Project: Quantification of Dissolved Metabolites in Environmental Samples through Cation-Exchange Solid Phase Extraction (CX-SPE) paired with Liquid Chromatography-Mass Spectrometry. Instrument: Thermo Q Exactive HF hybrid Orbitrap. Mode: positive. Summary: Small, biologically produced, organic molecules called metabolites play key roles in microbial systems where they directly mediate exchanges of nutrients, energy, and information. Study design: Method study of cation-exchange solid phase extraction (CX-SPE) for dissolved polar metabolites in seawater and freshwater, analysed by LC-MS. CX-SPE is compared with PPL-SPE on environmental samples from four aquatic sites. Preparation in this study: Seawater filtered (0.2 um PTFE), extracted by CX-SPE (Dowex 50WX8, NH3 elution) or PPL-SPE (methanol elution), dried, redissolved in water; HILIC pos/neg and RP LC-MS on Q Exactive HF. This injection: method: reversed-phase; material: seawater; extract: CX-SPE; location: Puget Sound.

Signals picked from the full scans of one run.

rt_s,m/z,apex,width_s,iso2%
872,132.531,2.1e5,202,-
874,258.149,1.4e5,314,-
874,207.018,7.6e4,159,-
875,112.018,2.7e5,194,-
875,318.210,3.0e5,3,-
875,338.724,1.0e5,3,-
875,111.522,6.6e4,8,-
876,209.108,1.6e5,356,-
876,553.370,1.6e5,3,-
876,183.010,6.7e4,145,-
878,105.045,1.2e5,332,-
879,132.048,1.4e5,387,-
880,91.030,1.6e5,9,-
882,214.943,1.6e5,178,-
884,447.347,8.8e4,4,-
884,91.030,1.6e5,3,-
885,587.549,2.5e5,4,-
885,610.625,1.3e5,4,-
886,233.872,1.1e5,133,-
888,216.940,1.1e5,184,-
890,91.030,1.6e5,4,-
891,685.436,4.0e5,3,12
891,412.744,1.3e5,2,-
891,91.030,1.7e5,5,-
892,392.231,7.5e4,3,-
892,316.155,8.5e4,296,-
896,231.875,1.0e5,166,-
897,91.030,1.5e5,2,-
898,91.030,1.5e5,3,-
902,91.030,1.4e5,7,-
905,593.599,1.9e5,6,-
906,684.204,3.6e5,3,39
908,91.030,1.5e5,3,-
909,679.432,1.6e5,3,-
910,130.159,6.6e4,337,-
912,210.113,1.2e5,288,-
914,152.107,2.6e5,418,-
915,91.030,1.5e5,12,-
915,210.205,6.7e4,306,-
916,101.116,3.3e5,369,-
917,447.347,6.8e4,2,-
920,291.831,6.6e4,108,-
920,107.050,4.6e5,503,-
922,447.348,6.9e4,2,-
922,215.090,8.7e4,93,-
924,132.102,2.1e5,373,-
924,110.522,1.0e5,4,-
926,91.030,1.4e5,6,-
926,264.160,1.4e5,299,-
929,110.522,9.3e4,6,-
929,758.223,1.9e5,3,42
934,110.522,8.7e4,2,-
936,155.154,2.9e5,379,-
944,206.154,2.9e5,410,-
945,568.567,2.8e5,7,-
946,415.212,1.1e5,251,-
947,110.522,6.6e4,3,-
950,832.242,9.4e4,5,53
951,110.522,8.5e4,5,-
953,110.522,7.0e4,2,-
981,181.012,1.4e5,83,-
996,223.989,2.6e5,526,-
996,210.113,9.5e4,50,-
1017,162.907,1.1e5,104,-
1019,233.201,8.5e4,224,-
1027,203.934,7.2e4,108,-
1030,260.150,3.6e5,256,-
1032,284.041,1.0e5,275,-
1032,460.270,9.1e4,173,-
1043,210.113,7.4e4,20,-
1046,229.068,2.5e5,219,-
1047,228.084,1.9e5,145,-
1065,97.085,1.9e5,93,-
1067,214.180,1.0e5,186,-
1070,187.127,3.2e5,327,-
1070,455.096,7.4e4,71,-
1070,226.200,4.1e5,165,-
1071,122.097,4.1e5,195,-
1071,437.215,8.3e4,72,-
1072,200.147,1.4e5,170,-
1072,233.111,9.8e4,221,-
1072,365.230,1.0e5,61,-
1073,108.081,2.3e5,160,-
1073,146.980,2.2e5,258,-
1073,250.090,7.0e4,151,-
1074,395.241,9.9e4,70,-
1074,437.194,6.6e4,88,-
1074,397.090,1.1e5,80,-
1076,250.178,1.4e5,106,-
1076,458.197,7.0e4,110,-
1076,241.174,9.6e4,177,-
1076,450.140,8.1e4,120,-
1076,392.134,7.3e4,135,-
1077,432.239,1.2e5,222,-
1077,214.123,8.2e4,165,-
1078,123.092,3.8e5,2,-
1078,137.107,3.1e5,1,-
1078,114.092,2.8e5,1,-
1078,183.124,2.8e5,1,-
1078,195.161,2.8e5,1,-
1078,171.124,2.3e5,1,-
1078,97.053,2.0e5,2,-
1078,233.151,2.0e5,1,-
1078,170.129,1.9e5,2,-
1078,131.118,1.8e5,1,-
1078,221.151,1.5e5,1,-
1078,195.124,1.5e5,2,-
1078,232.156,1.1e5,1,-
1078,230.140,8.7e4,2,-
1078,173.082,3.9e5,2,-
1078,106.053,2.1e5,1,-
1079,100.059,4.4e5,2,-
1080,138.995,4.1e5,2,-
